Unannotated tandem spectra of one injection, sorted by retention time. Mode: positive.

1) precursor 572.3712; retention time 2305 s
Peak m/z: 104.1108 130.0824 145.1046 146.9796 149.0715 173.0952 190.1387 195.0950 204.1434 205.0478 219.1251 221.0839 233.1199 245.0700 276.1414 276.1679 293.0800 322.2397 335.2978 349.2318 372.2897 373.1496 403.3357 425.3399 450.2884 476.2905 496.3331 507.5503 513.3340 533.3369 554.4366 569.3162 569.8276 570.3956
I: 34 39 37 60 34 36 43 35 31 33 31 33 35 34 38 41 39 32 39 40 40 36 31 33 34 31 40 34 59 43 43 71 32 100

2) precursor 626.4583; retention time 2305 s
Peak m/z: 120.9788 131.0754 161.1341 197.1277 199.1064 201.0330 201.1126 216.1365 217.1440 218.1528 259.2010 293.2060 311.1888 311.2954 334.2428 336.2707 341.3545 348.1476 352.1176 365.2828 381.6749 409.3202 411.3539 468.2790 509.2675 583.4081 610.3177 614.1406 623.4333 623.4803 623.5538 624.3018 624.6266 624.7021 626.4507
I: 23 20 20 21 21 21 37 100 45 21 23 24 22 20 20 23 21 20 21 21 22 21 31 24 20 22 25 21 49 31 20 29 44 20 66

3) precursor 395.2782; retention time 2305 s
Peak m/z: 82.0644 107.0179 107.0858 154.0850 188.9944 224.1099 264.2902 269.0178 274.1526 279.9544 282.1412 295.2763 303.1111 307.2204 326.1996 329.2052 331.2649 334.2573 335.1959 335.2453 339.1831 353.3537 355.2327 374.0720 374.8108 377.2824 379.3090 387.1368 391.9364 392.2617 392.2986 393.0473 393.2111 393.2603 393.2944 395.2777
I: 8 8 7 8 9 8 8 8 8 9 7 9 7 10 7 11 8 7 8 7 9 8 7 7 7 8 12 7 9 9 8 8 8 100 49 22

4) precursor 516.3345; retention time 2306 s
Peak m/z: 126.0613 137.0619 191.0941 218.1166 219.1221 219.1781 230.1179 255.2052 258.1523 310.3475 312.2350 348.2440 358.2287 384.2314 388.2148 389.2197 393.7650 402.2279 425.3768 449.3310 457.3538 475.2799 481.1762 483.1760 496.2976 499.0212 500.3033 501.3073 502.3120 513.3091 513.3680 514.2441 514.2997 514.3450 514.4532 516.3320
I: 20 20 21 45 22 23 21 22 44 20 20 23 21 21 28 36 21 21 22 23 27 20 21 20 20 26 100 78 21 48 51 22 21 26 30 60

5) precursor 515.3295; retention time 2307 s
Peak m/z: 55.8915 107.0714 123.0786 131.1232 190.1278 216.1185 218.1159 240.1641 242.1142 247.1663 248.1426 253.8792 257.0159 258.1501 271.1972 287.2879 298.2564 301.2895 329.1042 331.9166 388.2141 425.2989 431.3771 453.2806 453.3695 474.2444 498.3792 500.3060 500.3577 501.3029 502.2914 510.7943 512.6744 513.3318 513.4700 515.3329
I: 17 13 14 13 15 14 35 16 20 13 14 14 14 16 13 16 14 14 13 13 56 13 15 14 15 13 14 100 16 22 20 14 18 40 15 65

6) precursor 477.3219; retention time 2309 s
Peak m/z: 116.0803 124.0913 137.0619 137.0893 145.0857 156.0761 188.0474 194.0857 195.9963 208.1721 216.1306 223.1617 248.1368 284.9644 306.1886 307.2767 310.6635 315.2223 315.2611 331.2185 343.2195 375.2852 379.2129 389.2178 389.3400 416.3099 429.1055 432.2540 434.4686 450.1121 458.2014 464.2887 475.3047 475.4732 475.7969 477.3189
I: 16 15 26 14 17 19 17 19 18 17 16 16 16 18 16 18 19 15 16 17 16 15 16 15 21 16 15 15 15 17 16 19 30 20 18 100

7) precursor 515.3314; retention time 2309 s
Peak m/z: 107.9664 120.9659 124.9811 132.0564 133.1027 180.1136 218.1523 232.0771 242.1099 250.1093 253.1389 258.1446 263.1541 294.0993 298.2159 302.1190 304.2171 327.2318 343.2166 350.2552 365.6751 376.0945 388.2134 417.8042 441.3592 453.3264 460.3491 498.3029 499.2977 500.2980 500.3896 501.0988 501.2963 513.3349 513.3991 515.3369
I: 29 33 35 34 29 29 29 31 29 28 25 40 28 27 25 25 27 36 27 32 31 28 62 25 29 28 27 40 26 94 28 33 100 63 65 65

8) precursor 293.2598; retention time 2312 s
Peak m/z: 110.0775 125.0718 127.1261 135.0801 141.0280 142.1590 149.1295 152.1533 158.0892 158.9730 191.1488 196.1654 196.9934 207.1742 207.8818 224.2392 225.1944 237.1411 244.8082 250.1226 251.2844 251.7984 252.1646 252.2322 253.2292 254.2401 256.7510 262.1445 284.2924 291.1051 291.1560 291.2005 291.2643 293.2583
I: 6 6 8 8 5 6 5 6 6 5 7 6 5 5 5 6 5 7 5 6 5 5 7 42 11 7 6 5 5 6 6 8 6 100

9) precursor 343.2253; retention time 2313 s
Peak m/z: 56.9022 93.0684 95.0799 184.1028 199.1676 200.1454 205.0871 215.1485 225.1344 225.8988 238.1003 244.8826 255.7163 264.2022 267.2360 273.1650 277.0832 282.7018 285.2920 295.3097 304.8923 305.2674 316.1252 323.3034 326.2633 337.2440 340.7660 341.2220 341.2627 341.3021 343.2234
I: 16 9 14 12 13 14 15 14 13 19 13 14 14 8 13 7 12 13 7 13 17 13 16 12 12 13 5 16 39 15 100

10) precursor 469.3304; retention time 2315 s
Peak m/z: 109.0887 135.1170 145.0995 156.0184 161.1389 175.1520 218.2073 223.1609 224.0499 277.9248 300.2337 301.1302 316.2173 326.1235 349.3018 355.2769 367.2441 368.2578 370.2354 381.0878 400.2937 415.3837 423.2952 425.1997 426.2295 448.2813 451.3430 453.3602 453.4449 454.2823 457.2738 466.2787 466.3112 466.3423 467.2416 467.3130
I: 10 11 11 8 14 8 9 11 14 8 10 9 9 9 10 9 27 19 10 9 12 13 8 9 11 8 10 11 8 24 10 15 9 11 9 100

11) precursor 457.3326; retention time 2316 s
Peak m/z: 61.0569 115.0392 188.0444 189.1712 200.1545 202.1201 215.1055 215.1288 217.1386 218.1491 257.0894 264.1514 268.1251 277.3093 322.0543 337.2598 339.1759 363.3701 391.3346 393.2762 409.3643 416.2728 422.3232 435.0111 437.2368 438.2784 438.3435 439.3381 440.2755 442.2990 454.3011 454.3156 454.3654 455.1880 455.2183 455.3334
I: 25 30 30 33 23 82 25 27 22 22 23 24 22 22 23 29 29 27 22 23 25 21 21 26 22 21 22 26 31 27 34 28 29 23 23 100

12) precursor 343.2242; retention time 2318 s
Peak m/z: 105.0685 106.0471 147.0728 172.1206 184.0842 210.0520 218.1517 260.7268 261.2247 282.2745 289.7295 297.2371 300.2650 301.8866 315.1683 323.2467 323.2932 327.2020 333.8535 338.9337 341.2229 341.2660 341.3027 343.2231
I: 10 15 9 10 11 10 6 11 11 8 12 10 15 8 11 11 9 12 9 14 13 22 10 100

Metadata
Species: Mus musculus
Mass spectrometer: maXis
Material: feces
Study: Autism MIA mouse model 20140808
MassIVE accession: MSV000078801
